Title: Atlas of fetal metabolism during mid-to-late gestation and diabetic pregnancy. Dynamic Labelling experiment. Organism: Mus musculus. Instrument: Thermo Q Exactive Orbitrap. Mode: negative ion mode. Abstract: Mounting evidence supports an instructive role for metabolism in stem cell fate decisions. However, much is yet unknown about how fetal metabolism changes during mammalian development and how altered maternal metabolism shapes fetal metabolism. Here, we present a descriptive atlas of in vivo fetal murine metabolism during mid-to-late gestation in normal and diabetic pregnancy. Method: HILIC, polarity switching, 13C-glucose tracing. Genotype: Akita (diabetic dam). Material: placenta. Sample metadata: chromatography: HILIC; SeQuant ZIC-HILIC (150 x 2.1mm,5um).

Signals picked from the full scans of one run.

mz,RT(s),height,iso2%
141.0655,1366,3.9e4,-
219.0875,1366,3.8e4,-
163.0498,1366,3.8e4,-
232.0828,1366,3.5e4,-
215.0559,1366,3.3e4,-
115.0134,1366,3.1e4,-
206.0559,1366,3.0e4,-
188.0452,1366,2.9e4,-
185.0455,1366,2.9e4,-
192.0765,1366,2.8e4,-
115.0287,1366,2.7e4,-
96.0189,1366,2.6e4,-
84.0189,1366,2.5e4,-
156.0552,1366,2.4e4,-
183.0662,1366,2.4e4,-
154.0495,1366,2.4e4,-
147.0186,1366,2.3e4,-
204.0514,1366,2.1e4,-
196.0714,1366,2.1e4,-
145.0393,1366,1.9e4,-
665.7760,1370,2.2e5,-
144.9740,1370,2.2e5,-
113.0342,1370,2.1e5,-
685.7723,1370,2.1e5,-
123.0185,1370,1.9e5,-
96.0076,1370,1.9e5,-
124.0501,1370,1.8e5,-
150.0294,1370,1.8e5,-
97.0393,1370,1.7e5,-
266.9281,1370,1.6e5,-
200.9560,1370,1.5e5,-
114.0182,1370,1.5e5,-
121.0505,1370,1.4e5,-
149.0454,1370,1.4e5,-
579.8080,1370,1.4e5,-
127.0498,1370,1.3e5,-
110.0233,1370,1.3e5,-
166.0606,1370,1.3e5,-
161.0454,1370,1.3e5,-
771.7401,1370,1.3e5,-
738.7543,1370,1.2e5,-
187.0612,1370,1.2e5,-
306.9206,1370,1.2e5,-
240.9487,1370,1.2e5,-
81.0444,1370,1.2e5,-
178.0608,1370,1.1e5,-
135.0185,1370,1.1e5,-
844.7182,1370,1.0e5,-
75.0073,1370,9.9e4,-
141.0291,1370,9.8e4,-
149.0342,1370,9.5e4,-
93.0080,1370,9.3e4,-
897.7009,1370,9.2e4,-
116.0240,1370,9.1e4,-
877.7042,1370,9.0e4,-
791.7363,1370,8.9e4,-
176.0452,1370,8.9e4,-
179.0561,1370,8.8e4,-
135.0297,1370,8.3e4,-
85.0029,1370,7.8e4,-
758.7511,1370,7.8e4,-
126.0294,1370,7.6e4,-
155.0447,1370,7.2e4,-
372.8917,1370,7.2e4,-
137.0453,1370,6.7e4,-
182.0558,1370,5.9e4,-
158.0345,1370,5.7e4,-
79.0287,1370,5.4e4,-
97.0029,1370,5.3e4,-
132.0189,1370,5.3e4,-
217.0719,1370,5.2e4,-
908.7009,1370,5.1e4,-
180.0765,1370,5.0e4,-
280.9414,1370,4.8e4,-
129.0291,1370,4.7e4,-
94.0032,1370,4.7e4,-
167.0448,1370,4.6e4,-
970.6783,1370,4.4e4,-
127.0134,1370,4.3e4,-
143.0448,1370,4.2e4,-
101.0342,1370,4.2e4,-
526.8262,1370,4.2e4,-
139.0134,1370,4.2e4,-
218.0671,1370,4.1e4,-
104.0240,1370,3.9e4,-
368.3821,1370,3.8e4,-
85.0393,1370,3.7e4,-
560.3134,1370,3.4e4,-
156.0400,1370,3.3e4,-
172.0502,1370,3.3e4,-
192.0402,1370,3.3e4,-
207.0512,1370,3.2e4,-
613.2954,1370,3.2e4,-
124.0004,1370,3.1e4,-
76.0026,1370,3.0e4,-
174.0296,1370,2.8e4,-
99.0549,1370,2.8e4,-
142.0495,1370,2.7e4,-
181.0717,1370,2.6e4,-
165.0291,1370,2.6e4,-
332.8997,1370,2.5e4,-
346.9128,1370,2.5e4,-
119.0349,1370,2.1e4,-
121.0029,1370,2.0e4,-
181.0605,1370,1.9e4,-
179.0449,1370,1.9e4,-
153.0403,1370,1.9e4,-
161.0342,1370,1.8e4,-
110.0345,1373,2.2e5,-
145.0506,1373,2.0e5,-
118.0396,1373,2.0e5,-
150.0658,1373,1.8e5,-
175.0611,1373,1.8e5,-
146.0345,1373,1.6e5,-
133.0505,1373,1.5e5,-
80.9637,1373,1.4e5,-
160.0502,1373,1.3e5,-
133.0393,1373,1.3e5,-
139.0498,1373,1.3e5,-
253.9261,1373,1.2e5,-
162.0658,1373,1.2e5,-
72.0077,1373,1.0e5,-
205.0718,1373,9.4e4,-
159.0662,1373,9.3e4,-
82.0396,1373,9.1e4,-
135.0549,1373,8.9e4,-
112.0389,1373,8.9e4,-
147.0662,1373,8.8e4,-
187.9539,1373,8.0e4,-
177.0768,1373,7.5e4,-
256.9258,1373,7.2e4,-
147.0298,1373,6.9e4,-
190.9536,1373,6.6e4,-
146.0709,1373,6.6e4,-
100.0390,1373,6.2e4,-
108.0553,1373,5.8e4,-
115.0498,1373,5.8e4,-
453.8482,1373,5.7e4,-
174.0659,1373,5.1e4,-
401.3679,1373,4.9e4,-
227.9468,1373,4.9e4,-
216.0879,1373,4.8e4,-
348.3861,1373,4.8e4,-
188.0564,1373,4.7e4,-
204.9693,1373,4.7e4,-
172.0614,1373,4.6e4,-
186.0772,1373,4.1e4,-
116.0339,1373,4.1e4,-
124.0389,1373,4.0e4,-
270.9415,1373,3.8e4,-
87.0549,1373,3.8e4,-
244.0830,1373,3.5e4,-
200.0565,1373,3.4e4,-
314.8989,1373,3.4e4,-
176.0563,1373,3.3e4,-
165.0767,1373,3.2e4,-
438.8634,1373,2.8e4,-
168.0765,1373,2.8e4,-
212.0565,1373,2.7e4,-
226.0722,1373,2.5e4,-
81.9896,1373,2.1e4,-
331.8925,1373,1.8e4,-
131.0349,1377,1.7e5,-
272.9209,1377,1.5e5,-
211.9516,1377,1.4e5,-
157.0506,1377,1.4e5,-
171.0662,1377,1.2e5,-
246.9414,1377,1.2e5,-
293.9187,1377,1.1e5,-
82.9732,1377,9.9e4,-
291.1990,1377,7.6e4,-
359.8900,1377,7.1e4,-
122.9616,1377,5.9e4,-
90.0083,1377,5.5e4,-
228.9401,1377,5.1e4,-
198.0772,1377,4.3e4,-
135.0661,1377,4.3e4,-
277.1832,1377,3.7e4,-
118.0032,1377,3.5e4,-
119.0600,1377,3.2e4,-
99.0073,1377,1.9e4,-
176.9403,1380,2.0e5,-
269.2477,1380,2.0e5,-
77.9681,1380,1.9e5,-
96.9834,1380,1.5e5,-
78.9654,1380,1.5e5,-
234.9437,1380,1.2e5,-
290.0282,1380,1.2e5,-
241.2162,1380,1.1e5,-
194.9385,1380,1.1e5,-
232.9235,1380,1.0e5,-
434.8532,1380,1.0e5,-
155.9454,1380,8.8e4,-
381.2017,1380,8.3e4,-
246.8969,1380,7.1e4,-
382.8634,1380,6.9e4,-
174.9533,1380,6.4e4,-
368.8824,1380,5.7e4,-
580.8100,1380,5.5e4,-
126.9035,1380,4.8e4,-
